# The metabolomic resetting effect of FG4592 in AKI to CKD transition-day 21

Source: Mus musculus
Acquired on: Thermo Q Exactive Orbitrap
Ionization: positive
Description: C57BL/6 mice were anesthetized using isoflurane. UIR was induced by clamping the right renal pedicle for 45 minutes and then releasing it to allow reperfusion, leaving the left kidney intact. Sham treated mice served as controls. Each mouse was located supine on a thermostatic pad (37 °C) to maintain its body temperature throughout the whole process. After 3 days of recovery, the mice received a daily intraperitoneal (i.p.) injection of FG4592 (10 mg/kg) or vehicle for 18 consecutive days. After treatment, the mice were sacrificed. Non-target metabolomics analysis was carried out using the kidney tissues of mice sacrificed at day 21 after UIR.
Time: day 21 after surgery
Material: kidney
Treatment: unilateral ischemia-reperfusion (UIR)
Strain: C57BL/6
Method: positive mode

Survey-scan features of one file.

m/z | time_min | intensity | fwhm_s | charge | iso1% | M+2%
185.1 | 12.67 | 2.9e5 | 45 | - | - | -
156.0 | 12.67 | 2.7e5 | 17 | - | - | -
168.1 | 12.67 | 2.2e5 | 30 | - | - | -
149.1 | 12.67 | 2.2e5 | 11 | - | - | -
316.3 | 12.69 | 4.1e6 | 12 | - | - | -
171.1 | 12.69 | 1.9e6 | 9 | - | - | -
156.1 | 12.69 | 1.6e6 | 12 | 1 | 7 | 29
90.1 | 12.69 | 1.4e6 | 103 | - | - | -
583.3 | 12.69 | 1.1e6 | 6 | - | - | -
199.2 | 12.69 | 5.6e5 | 38 | - | - | -
143.0 | 12.69 | 3.6e5 | 8 | - | - | -
206.1 | 12.69 | 2.5e5 | 9 | - | - | -
117.1 | 12.69 | 2.3e5 | 52 | - | - | -
297.2 | 12.72 | 3.5e6 | 6 | 1 | 29 | 5
280.3 | 12.72 | 2.8e6 | 6 | 1 | 16 | -
295.2 | 12.72 | 1.2e6 | 9 | - | - | -
464.3 | 12.72 | 8.6e5 | 8 | - | - | -
279.1 | 12.72 | 7.3e5 | 6 | - | - | -
302.3 | 12.72 | 7.1e5 | 17 | 1 | 23 | -
130.1 | 12.72 | 6.1e5 | 12 | - | - | -
195.1 | 12.72 | 3.3e5 | 6 | - | - | -
258.3 | 12.74 | 1.6e6 | 8 | - | - | -
296.2 | 12.74 | 1.5e6 | 8 | - | - | -
278.2 | 12.74 | 1.5e6 | 5 | 1 | 14 | -
268.3 | 12.74 | 1.2e6 | 11 | 1 | 12 | -
90.5 | 12.74 | 8.4e5 | 14 | - | - | -
181.1 | 12.74 | 7.2e5 | 8 | - | - | -
522.3 | 12.74 | 4.8e5 | 14 | - | - | -
111.1 | 12.74 | 4.5e5 | 9 | - | - | -
186.1 | 12.74 | 2.6e5 | 18 | - | - | -
166.1 | 12.77 | 2.1e6 | 9 | - | - | -
228.2 | 12.77 | 1.5e6 | 6 | - | - | -
330.3 | 12.77 | 9.9e5 | 8 | - | - | -
140.1 | 12.77 | 5.8e5 | 14 | - | - | -
129.1 | 12.77 | 5.3e5 | 32 | - | - | -
153.0 | 12.77 | 4.8e5 | 51 | - | - | -
500.3 | 12.77 | 3.9e5 | 6 | - | - | -
224.1 | 12.77 | 3.3e5 | 9 | - | - | -
180.1 | 12.77 | 3.0e5 | 6 | - | - | -
295.2 | 12.79 | 1.1e6 | 9 | - | - | -
324.2 | 12.79 | 1.1e6 | 6 | - | - | -
112.5 | 12.79 | 3.8e5 | 17 | - | - | -
414.3 | 12.79 | 2.6e5 | 6 | - | - | -
152.1 | 12.79 | 2.2e5 | 18 | - | - | -
756.6 | 12.82 | 2.9e6 | 23 | - | - | -
156.1 | 12.82 | 1.6e6 | 9 | - | - | -
534.3 | 12.82 | 7.4e5 | 13 | 1 | 27 | -
124.1 | 12.82 | 2.8e5 | 11 | - | - | -
370.3 | 12.82 | 2.5e5 | 7 | - | - | -
316.3 | 12.84 | 3.7e6 | 6 | - | - | -
326.2 | 12.84 | 1.8e6 | 6 | - | - | -
317.7 | 12.84 | 1.5e6 | 15 | 1 | 34 | -
306.2 | 12.84 | 1.2e6 | 13 | - | - | -
114.1 | 12.84 | 1.1e6 | 17 | - | - | -
151.1 | 12.84 | 5.6e5 | 15 | - | - | -
544.3 | 12.84 | 5.4e5 | 15 | 1 | 32 | -
310.3 | 12.84 | 2.7e5 | 11 | - | - | -
237.2 | 12.84 | 2.5e5 | 12 | - | - | -
119.1 | 12.84 | 2.2e5 | 44 | - | - | -
462.3 | 12.84 | 2.2e5 | 6 | - | - | -
112.0 | 12.87 | 4.4e6 | 6 | - | - | -
166.1 | 12.87 | 2.4e6 | 13 | 1 | 12 | -
991.7 | 12.87 | 1.4e6 | 7 | 1 | 51 | 18
346.3 | 12.87 | 1.1e6 | 4 | - | - | -
302.3 | 12.87 | 1.0e6 | 7 | - | - | -
330.3 | 12.87 | 8.6e5 | 11 | - | - | -
105.0 | 12.87 | 7.9e5 | 35 | - | - | -
183.0 | 12.87 | 7.5e5 | 7 | - | - | -
440.3 | 12.87 | 6.2e5 | 15 | - | - | -
524.8 | 12.87 | 5.2e5 | 9 | - | - | -
146.1 | 12.87 | 5.2e5 | 32 | - | - | -
525.4 | 12.87 | 4.7e5 | 66 | - | - | -
270.3 | 12.87 | 4.5e5 | 9 | - | - | -
143.0 | 12.87 | 3.4e5 | 14 | - | - | -
523.3 | 12.87 | 2.5e5 | 10 | - | - | -
644.4 | 12.87 | 2.1e5 | 35 | - | - | -
286.3 | 12.90 | 2.6e6 | 6 | 1 | 20 | -
296.1 | 12.90 | 1.2e6 | 15 | - | - | -
90.5 | 12.90 | 8.1e5 | 7 | - | - | -
199.2 | 12.90 | 7.4e5 | 17 | 1 | 11 | -
506.4 | 12.90 | 6.0e5 | 15 | 1 | 33 | -
307.1 | 12.90 | 5.0e5 | 12 | - | - | -
107.1 | 12.90 | 5.0e5 | 30 | - | - | -
306.7 | 12.90 | 4.3e5 | 10 | - | - | -
110.5 | 12.90 | 4.3e5 | 26 | - | - | -
154.1 | 12.90 | 2.2e5 | 139 | - | - | -
434.4 | 12.92 | 3.3e6 | 4 | 1 | 23 | -
464.3 | 12.92 | 2.0e6 | 18 | 1 | 25 | -
137.0 | 12.92 | 1.9e6 | 20 | 1 | 18 | -
456.4 | 12.92 | 1.2e6 | 4 | - | - | -
136.1 | 12.92 | 9.4e5 | 9 | - | - | -
318.2 | 12.92 | 5.8e5 | 20 | - | - | -
129.1 | 12.92 | 4.8e5 | 35 | - | - | -
146.1 | 12.92 | 4.7e5 | 9 | - | - | -
478.4 | 12.92 | 3.9e5 | 7 | - | - | -
146.1 | 12.92 | 3.3e5 | 25 | - | - | -
179.1 | 12.92 | 2.8e5 | 13 | - | - | -
184.1 | 12.92 | 2.3e5 | 10 | - | - | -
412.3 | 12.94 | 4.1e6 | 6 | - | - | -
225.2 | 12.94 | 3.8e6 | 4 | - | - | -
258.3 | 12.94 | 3.4e6 | 6 | - | - | -
205.1 | 12.94 | 2.2e6 | 91 | 1 | 15 | -
132.1 | 12.94 | 2.1e6 | 9 | - | - | -
171.1 | 12.94 | 1.8e6 | 24 | 1 | 13 | -
336.3 | 12.94 | 9.1e5 | 10 | - | - | -
262.3 | 12.94 | 8.4e5 | 6 | - | - | -
576.5 | 12.94 | 5.1e5 | 33 | - | - | -
296.6 | 12.94 | 4.5e5 | 13 | - | - | -
143.1 | 12.94 | 2.9e5 | 6 | - | - | -
167.1 | 12.94 | 2.6e5 | 36 | - | - | -
598.3 | 12.94 | 2.3e5 | 15 | - | - | -
169.1 | 12.94 | 2.2e5 | 26 | - | - | -
156.1 | 12.97 | 2.1e6 | 7 | - | - | -
524.4 | 12.97 | 1.1e6 | 24 | 1 | 37 | -
336.6 | 12.97 | 5.7e5 | 9 | - | - | -
402.3 | 12.97 | 3.8e5 | 10 | - | - | -
125.5 | 12.97 | 3.3e5 | 43 | - | - | -
187.1 | 12.97 | 3.2e5 | 41 | - | - | -
284.3 | 12.97 | 3.1e5 | 6 | - | - | -
584.3 | 12.97 | 2.4e5 | 12 | - | - | -
302.3 | 12.99 | 2.1e6 | 5 | - | - | -
526.3 | 12.99 | 2.0e6 | 13 | 1 | 29 | 6
120.1 | 12.99 | 1.3e6 | 15 | - | - | -
339.2 | 12.99 | 1.1e6 | 12 | - | - | -
183.0 | 12.99 | 1.1e6 | 56 | - | - | -
228.2 | 12.99 | 9.5e5 | 22 | - | - | -
132.0 | 12.99 | 6.7e5 | 13 | - | - | -
219.1 | 12.99 | 6.2e5 | 6 | - | - | -
468.3 | 12.99 | 4.6e5 | 13 | - | - | -
143.0 | 12.99 | 3.6e5 | 10 | - | - | -
154.0 | 12.99 | 2.6e5 | 41 | - | - | -
387.2 | 13.02 | 3.7e6 | 4 | - | - | -
409.2 | 13.02 | 2.1e6 | 4 | - | - | -
156.1 | 13.02 | 1.9e6 | 7 | - | - | -
572.4 | 13.02 | 3.8e5 | 12 | - | - | -
121.1 | 13.02 | 3.6e5 | 7 | - | - | -
172.2 | 13.02 | 2.6e5 | 30 | - | - | -
478.2 | 13.04 | 1.8e6 | 4 | - | - | -
339.2 | 13.04 | 1.6e6 | 4 | - | - | -
150.1 | 13.04 | 7.4e5 | 6 | - | - | -
121.0 | 13.04 | 5.3e5 | 109 | - | - | -
132.1 | 13.04 | 4.1e5 | 53 | - | - | -
330.3 | 13.04 | 3.6e5 | 6 | - | - | -
138.1 | 13.04 | 3.3e5 | 12 | - | - | -
241.1 | 13.04 | 3.0e5 | 12 | - | - | -
787.7 | 13.04 | 2.9e5 | 10 | - | - | -
197.1 | 13.04 | 2.9e5 | 4 | - | - | -
160.1 | 13.04 | 2.3e5 | 18 | - | - | -
316.3 | 13.07 | 1.7e6 | 12 | - | - | -
111.5 | 13.07 | 1.6e6 | 59 | - | - | -
300.3 | 13.07 | 1.3e6 | 9 | - | - | -
301.3 | 13.07 | 1.3e6 | 4 | - | - | -
583.3 | 13.07 | 8.2e5 | 10 | - | - | -
110.5 | 13.07 | 4.4e5 | 23 | - | - | -
398.3 | 13.07 | 3.5e5 | 9 | - | - | -
135.1 | 13.07 | 2.5e5 | 23 | - | - | -
152.1 | 13.07 | 2.4e5 | 39 | - | - | -
282.3 | 13.09 | 3.1e6 | 6 | 1 | 21 | 21
137.0 | 13.09 | 1.8e6 | 18 | 1 | 12 | -
88.1 | 13.09 | 7.8e5 | 6 | - | - | -
120.1 | 13.09 | 6.4e5 | 58 | - | - | -
167.0 | 13.09 | 3.6e5 | 57 | - | - | -
158.1 | 13.09 | 3.5e5 | 69 | - | - | -
153.1 | 13.09 | 3.2e5 | 17 | - | - | -
335.2 | 13.09 | 3.0e5 | 7 | - | - | -
161.0 | 13.09 | 2.5e5 | 47 | - | - | -
162.1 | 13.09 | 2.5e5 | 33 | - | - | -
122.1 | 13.09 | 2.5e5 | 17 | - | - | -
313.2 | 13.12 | 2.7e6 | 8 | 1 | 23 | -
120.0 | 13.12 | 1.1e6 | 108 | - | - | -
332.3 | 13.12 | 1.1e6 | 6 | 1 | 17 | -
570.3 | 13.12 | 1.0e6 | 14 | 1 | 34 | -
114.1 | 13.12 | 1.0e6 | 15 | - | - | -
112.5 | 13.12 | 6.2e5 | 18 | - | - | -
277.2 | 13.12 | 6.0e5 | 9 | - | - | -
314.3 | 13.12 | 5.5e5 | 7 | - | - | -
91.5 | 13.12 | 4.5e5 | 38 | - | - | -
552.5 | 13.12 | 2.5e5 | 42 | - | - | -
167.0 | 13.12 | 2.4e5 | 29 | - | - | -
125.1 | 13.12 | 2.4e5 | 61 | - | - | -
166.1 | 13.14 | 2.5e6 | 11 | 1 | 13 | 12
101.1 | 13.14 | 2.0e6 | 12 | - | - | -
101.1 | 13.14 | 1.8e6 | 11 | - | - | -
372.3 | 13.14 | 1.5e6 | 5 | - | - | -
90.5 | 13.14 | 1.2e6 | 20 | - | - | -
336.3 | 13.14 | 9.0e5 | 21 | - | - | -
123.1 | 13.14 | 8.5e5 | 14 | - | - | -
102.1 | 13.14 | 7.5e5 | 58 | - | - | -
141.1 | 13.14 | 6.6e5 | 33 | - | - | -
338.3 | 13.14 | 5.9e5 | 8 | - | - | -
228.0 | 13.14 | 3.7e5 | 36 | - | - | -
319.3 | 13.14 | 3.6e5 | 17 | - | - | -
167.0 | 13.14 | 3.0e5 | 30 | - | - | -
130.2 | 13.14 | 2.8e5 | 21 | - | - | -
242.2 | 13.14 | 2.6e5 | 6 | - | - | -
116.5 | 13.14 | 2.3e5 | 26 | - | - | -
555.3 | 13.14 | 2.1e5 | 27 | - | - | -
156.1 | 13.17 | 2.8e6 | 12 | 1 | 6 | -
502.3 | 13.17 | 1.9e6 | 9 | 1 | 32 | -
120.1 | 13.17 | 1.4e6 | 52 | - | - | -
